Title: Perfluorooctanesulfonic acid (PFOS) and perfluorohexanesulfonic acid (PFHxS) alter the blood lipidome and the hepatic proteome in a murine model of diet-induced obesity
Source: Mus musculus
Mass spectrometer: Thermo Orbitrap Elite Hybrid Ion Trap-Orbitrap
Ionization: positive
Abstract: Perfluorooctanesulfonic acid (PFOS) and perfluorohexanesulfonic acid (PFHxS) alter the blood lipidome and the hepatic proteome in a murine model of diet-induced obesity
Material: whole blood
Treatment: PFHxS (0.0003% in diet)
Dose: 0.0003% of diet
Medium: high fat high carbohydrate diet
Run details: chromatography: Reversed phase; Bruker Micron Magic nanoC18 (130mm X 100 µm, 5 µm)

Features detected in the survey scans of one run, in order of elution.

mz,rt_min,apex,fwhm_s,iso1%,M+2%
476.198,16.12,8.1e2,31,-,-
464.150,16.12,7.1e2,76,-,-
372.319,16.14,8.2e2,38,-,-
393.297,16.21,7.1e3,40,-,-
371.315,16.23,3.3e3,40,-,-
392.287,16.26,1.9e3,24,-,-
450.873,16.26,1.5e3,10,-,-
760.822,16.26,7.9e2,91,-,-
374.102,16.26,7.7e2,29,-,-
689.158,16.29,7.4e2,52,-,-
451.122,16.32,7.4e2,13,-,-
1008.793,16.32,6.5e2,243,-,-
832.821,16.35,2.4e3,589,-,-
447.346,16.40,6.5e2,23,-,-
350.987,16.44,9.6e2,19,-,-
424.306,16.49,9.5e2,30,-,-
839.782,16.52,7.1e2,30,-,-
356.073,16.76,2.5e3,25,-,-
374.102,16.80,8.2e2,9,-,-
436.879,16.84,7.0e2,15,-,-
703.808,16.89,7.2e2,108,-,-
433.889,16.94,7.6e2,36,-,-
685.845,16.94,6.7e2,40,-,-
1189.749,16.94,6.6e2,46,-,-
392.288,16.96,1.4e3,26,-,-
389.178,17.15,3.1e3,14,-,-
367.196,17.15,1.0e3,9,-,-
374.102,17.15,6.4e2,8,-,-
481.834,17.17,7.0e2,30,-,-
430.888,17.26,1.3e4,8,8,91
428.891,17.26,6.5e3,8,-,-
452.870,17.26,4.6e3,7,-,-
434.882,17.26,4.5e3,8,-,-
454.867,17.26,3.8e3,7,-,-
450.873,17.26,2.4e3,7,-,-
456.864,17.26,1.4e3,7,-,-
436.879,17.26,1.0e3,9,-,-
415.273,17.26,6.4e2,37,-,-
522.114,17.30,8.8e2,36,-,-
624.847,17.32,8.1e2,39,-,-
448.099,17.32,6.6e2,26,-,-
582.103,17.37,8.8e2,99,-,-
839.783,17.37,6.7e2,27,-,-
350.187,17.40,1.3e3,12,-,-
535.143,17.44,6.9e2,17,-,-
464.894,17.50,7.8e2,40,-,-
358.071,17.50,6.7e2,15,-,-
600.868,17.53,1.2e3,37,-,-
760.220,17.55,8.9e2,57,-,-
690.158,17.55,7.7e2,32,-,-
388.254,17.61,1.1e3,24,-,-
655.122,17.61,7.7e2,22,-,-
1110.788,17.61,7.4e2,19,-,-
787.780,17.61,6.6e2,27,-,-
816.214,17.66,8.5e2,39,-,-
703.807,17.71,6.6e2,51,-,-
521.848,17.73,7.3e2,24,-,-
466.141,17.73,6.7e2,28,-,-
389.178,17.73,6.5e2,8,-,-
374.080,17.76,7.0e2,33,-,-
765.846,17.78,6.6e2,39,-,-
363.163,17.81,1.1e3,12,-,-
600.869,17.84,1.2e3,68,-,-
469.081,17.87,8.5e2,14,-,-
708.819,17.93,7.2e2,23,-,-
838.838,17.95,2.3e3,818,-,-
832.241,17.95,6.8e2,14,-,-
430.888,17.99,1.2e4,9,-,-
432.885,17.99,9.7e3,9,12,41
428.891,17.99,5.7e3,9,-,-
452.870,17.99,3.6e3,7,-,-
454.867,17.99,2.8e3,7,-,-
450.873,17.99,1.7e3,7,-,-
529.073,17.99,7.2e2,44,-,-
395.062,18.01,8.5e2,81,-,-
428.249,18.24,1.9e3,11,-,-
754.805,18.24,8.3e2,96,-,-
433.204,18.28,8.5e3,15,21,-
411.222,18.28,3.0e3,12,29,-
450.113,18.33,6.6e2,13,-,-
618.830,18.39,1.0e3,37,-,-
652.145,18.41,1.5e3,101,-,-
866.801,18.41,1.1e3,81,-,-
560.871,18.44,4.9e3,570,13,-
690.829,18.44,8.4e2,7,-,-
393.210,18.48,7.8e3,12,16,-
371.227,18.48,7.2e3,10,15,-
388.254,18.48,5.6e3,10,16,-
509.874,18.48,1.7e3,152,-,-
424.897,18.48,1.5e3,118,-,-
597.152,18.48,7.9e2,100,-,-
481.834,18.48,6.5e2,38,-,-
576.844,18.48,6.4e2,12,-,-
645.849,18.51,3.4e3,708,-,-
624.847,18.53,6.6e2,19,-,-
521.118,18.56,9.3e2,145,-,-
653.143,18.56,8.8e2,52,46,-
573.850,18.56,6.5e2,40,-,-
579.169,18.62,1.0e3,16,-,-
356.073,18.68,2.5e3,68,-,-
350.987,18.68,9.1e2,38,-,-
432.885,18.76,1.0e4,15,-,-
434.882,18.76,3.9e3,15,-,-
454.867,18.76,2.7e3,5,-,-
450.873,18.76,2.0e3,12,-,-
1104.771,18.76,7.2e2,62,-,-
760.220,18.76,6.9e2,71,-,-
430.888,18.79,1.0e4,13,-,-
452.870,18.79,3.5e3,7,-,-
456.865,18.79,1.3e3,9,-,-
429.895,18.79,7.4e2,11,-,-
670.174,18.81,1.1e3,31,-,-
617.137,18.81,8.6e2,15,-,-
744.193,18.81,6.6e2,22,-,-
402.234,18.85,1.2e3,9,-,-
449.120,18.85,1.1e3,39,-,-
407.189,18.85,1.1e3,22,-,-
469.329,18.87,8.1e2,48,-,-
361.032,18.87,6.6e2,42,-,-
433.204,18.91,1.5e3,13,-,-
411.223,18.91,7.8e2,10,-,-
923.815,18.98,1.6e3,336,-,-
816.215,18.98,6.8e2,72,-,-
447.347,18.98,6.5e2,14,-,-
781.824,19.01,2.5e3,314,-,-
1053.774,19.01,1.2e3,43,-,-
765.847,19.01,6.6e2,18,-,-
452.870,19.04,3.3e3,17,-,-
454.867,19.04,2.4e3,23,-,-
1002.776,19.07,9.9e2,26,-,-
696.846,19.09,4.1e3,559,14,-
600.869,19.09,1.0e3,50,-,-
428.891,19.15,5.3e3,21,-,-
376.899,19.15,1.2e3,33,-,-
597.152,19.15,7.3e2,52,-,-
744.193,19.15,6.4e2,15,-,-
432.090,19.18,7.7e2,15,-,-
583.293,19.18,6.8e2,7,-,-
455.249,19.21,9.6e3,12,23,-
472.275,19.21,7.4e3,13,25,-
477.231,19.24,1.5e4,13,20,-
1104.771,19.24,7.8e2,35,-,-
566.888,19.26,3.0e3,765,-,-
399.127,19.36,1.1e3,12,-,-
432.280,19.40,1.1e4,10,16,-
437.236,19.40,8.5e3,12,24,-
415.254,19.40,8.4e3,12,22,-
377.145,19.40,1.6e3,15,-,-
931.850,19.48,8.2e2,21,-,-
596.258,19.54,1.2e3,25,-,-
623.196,19.54,1.1e3,19,-,-
601.214,19.57,9.7e2,15,-,-
456.864,19.59,9.9e2,52,-,-
627.839,19.59,7.2e2,10,-,-
556.264,19.65,9.1e2,16,-,-
413.057,19.65,7.1e2,12,-,-
920.858,19.71,1.0e3,26,76,-
451.215,19.75,7.1e2,11,-,-
446.260,19.77,1.2e3,11,-,-
464.150,19.77,6.4e2,10,-,-
605.338,19.81,7.9e2,33,-,-
477.231,19.86,2.2e3,13,25,-
455.249,19.86,1.6e3,11,-,-
1104.771,19.86,7.1e2,29,-,-
472.275,19.88,1.3e3,11,-,-
394.083,19.92,6.4e2,17,-,-
469.329,20.02,7.0e2,12,-,-
573.850,20.02,6.4e2,45,-,-
430.888,20.05,1.3e4,13,11,78
428.891,20.05,6.6e3,13,-,-
452.870,20.05,4.1e3,9,-,-
434.882,20.05,4.0e3,13,-,-
454.867,20.05,3.7e3,9,-,-
450.873,20.05,1.8e3,9,-,-
456.864,20.05,1.3e3,12,-,-
499.275,20.07,1.9e4,13,26,5
536.328,20.07,8.9e2,19,-,-
816.214,20.16,1.2e3,21,-,-
459.280,20.19,1.4e4,11,22,-
481.262,20.19,1.2e4,11,26,-
430.888,20.25,1.2e4,11,11,82
434.882,20.25,4.6e3,11,-,-
452.870,20.25,4.0e3,12,-,-
454.867,20.25,3.3e3,10,-,-
450.873,20.25,2.4e3,10,-,-
436.879,20.25,9.4e2,31,-,-
736.432,20.25,6.6e2,17,-,-
428.891,20.28,5.9e3,11,-,-
640.284,20.32,2.6e3,18,28,-
662.266,20.32,1.3e3,10,-,-
466.140,20.32,7.2e2,114,-,-
645.240,20.34,1.7e3,14,27,-
667.222,20.34,1.6e3,12,28,-
703.807,20.34,6.8e2,24,-,-
760.220,20.34,6.4e2,73,-,-
1008.793,20.37,7.7e2,26,-,-
623.258,20.37,6.8e2,25,-,-
657.311,20.40,7.6e2,9,-,-
389.112,20.40,6.9e2,59,-,-
452.870,20.43,3.8e3,11,-,-
454.867,20.43,3.6e3,7,-,-
450.873,20.43,2.2e3,10,-,-
456.864,20.43,1.5e3,18,-,-
469.329,20.43,8.0e2,20,-,-
666.391,20.43,7.9e2,25,-,-
600.290,20.45,1.7e3,13,-,-
369.106,20.49,8.0e2,10,-,-
624.847,20.49,6.6e2,32,-,-
359.064,20.52,7.8e2,95,-,-
490.286,20.55,1.0e3,16,-,-
649.364,20.55,8.4e2,28,-,-
495.241,20.59,7.2e2,10,-,-
522.260,20.61,7.4e2,20,-,-
381.022,20.64,2.2e3,21,-,-
403.004,20.64,7.8e2,26,-,-
597.152,20.64,7.3e2,48,-,-
516.301,20.66,2.5e3,15,30,-
405.210,20.66,7.8e2,34,-,-
499.275,20.72,2.6e3,18,-,-
726.920,20.75,7.1e2,25,-,-
708.819,20.77,7.6e2,24,-,-
581.257,20.77,7.5e2,13,-,-
580.354,20.77,6.9e2,11,-,-
355.085,20.85,3.1e3,19,-,-
452.870,20.85,2.0e3,6,-,-
454.970,20.85,1.0e3,19,-,-
590.945,20.85,8.5e2,25,-,-
702.803,20.88,6.5e2,51,-,-
503.306,20.91,1.7e4,11,26,4
525.288,20.91,1.3e4,11,22,4
754.805,20.91,6.7e2,17,-,-
684.311,21.03,2.8e3,18,30,-
711.248,21.03,1.1e3,14,-,-
667.284,21.03,1.1e3,16,-,-
760.822,21.03,8.0e2,85,-,-
706.293,21.06,1.3e3,16,-,-
710.417,21.06,1.1e3,31,-,-
701.338,21.06,9.7e2,18,-,-
464.150,21.06,8.7e2,16,-,-
689.266,21.10,1.7e3,20,-,-
450.873,21.10,1.5e3,7,-,-
613.340,21.10,6.9e2,15,-,-
627.289,21.12,7.4e2,9,-,-
644.316,21.14,1.2e3,19,-,-
649.271,21.18,6.4e2,13,-,-
432.090,21.24,7.6e2,21,-,-
544.118,21.24,7.1e2,32,-,-
1008.793,21.24,6.8e2,64,-,-
534.312,21.33,1.3e3,12,-,-
560.328,21.40,5.2e3,17,32,-
565.283,21.40,4.2e3,17,30,-
624.380,21.40,9.2e2,12,-,-
543.301,21.43,5.5e3,15,27,-
453.344,21.43,1.6e3,12,-,-
754.443,21.43,6.9e2,37,-,-
657.822,21.43,6.8e2,23,-,-
455.249,21.43,6.5e2,9,-,-
625.283,21.46,1.2e3,12,-,-
477.231,21.46,1.0e3,12,-,-
569.314,21.60,1.6e4,11,29,6
385.154,21.62,6.4e2,25,-,-
430.888,21.67,1.7e4,25,7,89
428.891,21.67,8.1e3,25,9,-
434.882,21.67,5.6e3,27,-,-
452.870,21.67,4.3e3,9,-,-
454.867,21.67,3.1e3,9,-,-
450.873,21.67,1.7e3,9,-,-
436.880,21.67,1.5e3,7,-,-
392.288,21.67,1.2e3,28,-,-
711.310,21.67,8.5e2,30,-,-
708.820,21.67,6.4e2,19,-,-
356.073,21.74,2.9e3,105,-,-
728.337,21.74,2.4e3,19,32,-
381.022,21.74,1.0e3,28,-,-
733.292,21.78,1.1e3,20,-,-
750.319,21.78,7.0e2,21,-,-
358.070,21.78,6.8e2,14,-,-
633.370,21.78,6.8e2,20,-,-
469.106,21.86,7.3e2,17,-,-
688.342,21.90,8.5e2,30,-,-
578.338,21.94,1.5e3,10,-,-
561.312,21.94,9.3e2,21,-,-
798.469,21.94,7.7e2,31,-,-
454.970,21.97,1.7e3,23,-,-
590.945,21.97,1.3e3,30,-,-
654.125,21.97,1.2e3,90,-,-
611.858,21.97,6.9e2,33,-,-
609.309,22.00,6.2e3,18,29,-
499.275,22.00,3.8e3,12,21,-
477.230,22.00,1.9e3,10,-,-
669.309,22.00,1.2e3,10,-,-
391.225,22.00,1.0e3,14,-,-
539.948,22.00,8.1e2,30,-,-
544.118,22.00,7.9e2,20,-,-
529.072,22.00,7.3e2,65,-,-
593.158,22.02,1.7e4,1597,-,-
604.354,22.02,9.8e3,16,31,-
587.327,22.02,8.7e3,16,34,-
452.870,22.02,5.9e3,16,-,-
543.301,22.02,3.7e3,16,29,-
521.257,22.02,3.4e3,12,21,-
668.176,22.02,3.0e3,740,-,-
669.173,22.02,2.4e3,54,46,-
455.249,22.02,2.0e3,15,-,-
726.920,22.02,1.1e3,34,-,-
442.301,22.02,8.9e2,33,-,-
709.824,22.02,8.6e2,32,-,-
469.081,22.02,8.2e2,31,-,-
781.443,22.02,7.8e2,25,-,-
394.083,22.02,7.0e2,35,-,-
447.346,22.02,6.4e2,28,-,-
432.885,22.06,1.8e4,16,-,-
428.891,22.06,1.1e4,16,13,-
434.882,22.06,8.2e3,16,10,27
355.085,22.06,4.9e3,28,20,13
430.914,22.06,4.6e3,738,-,-
417.209,22.06,1.3e3,8,-,-
469.329,22.06,1.1e3,26,43,-
402.216,22.06,7.7e2,16,-,-
455.313,22.06,7.0e2,13,-,-
613.340,22.10,1.2e4,13,30,-
431.092,22.10,1.8e3,106,-,-
485.043,22.10,1.3e3,15,-,-
525.289,22.10,9.8e2,14,-,-
625.237,22.10,7.2e2,33,-,-
732.936,22.10,6.9e2,30,-,-
454.867,22.16,5.7e3,16,-,-
450.873,22.16,3.5e3,18,-,-
815.214,22.16,2.6e3,11,60,49
456.864,22.16,2.1e3,22,-,-
389.251,22.16,1.1e3,18,-,-
459.280,22.16,9.6e2,14,-,-
447.915,22.16,8.8e2,17,-,-
618.918,22.16,8.3e2,11,-,-
367.269,22.16,7.3e2,18,-,-
431.892,22.19,2.0e3,20,-,-
433.889,22.19,1.9e3,20,-,-
464.150,22.19,8.4e2,30,-,-
405.210,22.24,9.9e2,44,-,-
421.751,22.28,1.1e3,23,-,-
424.229,22.28,7.5e2,25,-,-
842.495,22.28,7.4e2,19,-,-
413.238,22.30,1.3e3,40,59,-
787.841,22.32,2.6e3,758,-,-
772.363,22.32,1.3e3,13,-,-
1059.791,22.32,8.6e2,72,-,-
357.698,22.32,7.2e2,31,-,-
435.220,22.41,9.5e2,28,-,-
702.863,22.49,2.5e3,791,-,-
477.231,22.51,1.2e3,16,-,-
622.365,22.51,1.0e3,13,-,-
605.338,22.51,6.8e2,13,-,-
627.320,22.51,6.5e2,10,-,-
543.301,22.55,5.1e3,13,32,-
499.275,22.55,3.9e3,10,18,-
565.283,22.55,3.6e3,14,37,-
521.257,22.55,2.6e3,13,36,-
357.167,22.55,2.0e3,10,35,-
588.331,22.55,9.8e2,22,-,-
713.336,22.55,9.6e2,15,-,-
453.344,22.57,1.6e3,13,-,-
455.249,22.57,1.3e3,15,-,-
360.175,22.57,1.2e3,30,-,-
760.822,22.57,8.6e2,30,-,-
391.194,22.57,8.2e2,10,-,-
648.380,22.59,7.7e3,13,29,-
631.353,22.59,5.0e3,16,31,-
448.099,22.65,7.5e2,18,-,-
635.385,22.68,1.1e4,12,34,9
657.367,22.68,6.0e3,12,26,-
525.288,22.68,1.3e3,21,-,-
413.077,22.71,2.3e3,40,33,-
446.242,22.71,1.6e3,27,54,-
444.266,22.74,1.0e3,26,-,-
449.121,22.74,8.6e2,45,-,-
754.805,22.74,7.2e2,100,-,-
435.251,22.77,3.4e3,24,49,-
730.826,22.77,1.7e3,286,-,-
869.495,22.77,7.0e2,29,-,-
454.756,22.77,6.8e2,38,-,-
821.820,22.77,6.6e2,80,-,-
651.866,22.79,2.5e3,805,-,-
432.091,22.79,1.1e3,35,-,-
648.848,22.79,6.9e2,12,-,-
443.765,22.83,1.8e3,26,-,-
537.858,22.83,1.1e3,55,-,-
373.105,22.83,1.1e3,64,-,-
454.225,22.83,1.0e3,24,-,-
505.312,22.83,6.6e2,7,-,-
457.233,22.86,1.2e3,33,45,-
464.894,22.89,1.0e3,70,-,-
359.064,22.89,7.4e2,114,-,-
356.073,22.95,2.5e3,79,-,-
666.390,22.95,8.5e2,13,-,-
452.870,22.99,4.8e3,10,-,-
382.189,22.99,2.8e3,16,30,-
450.873,22.99,2.7e3,11,-,-
379.711,22.99,1.7e3,16,-,-
450.113,22.99,7.8e2,20,-,-
719.406,23.04,1.6e4,11,39,8
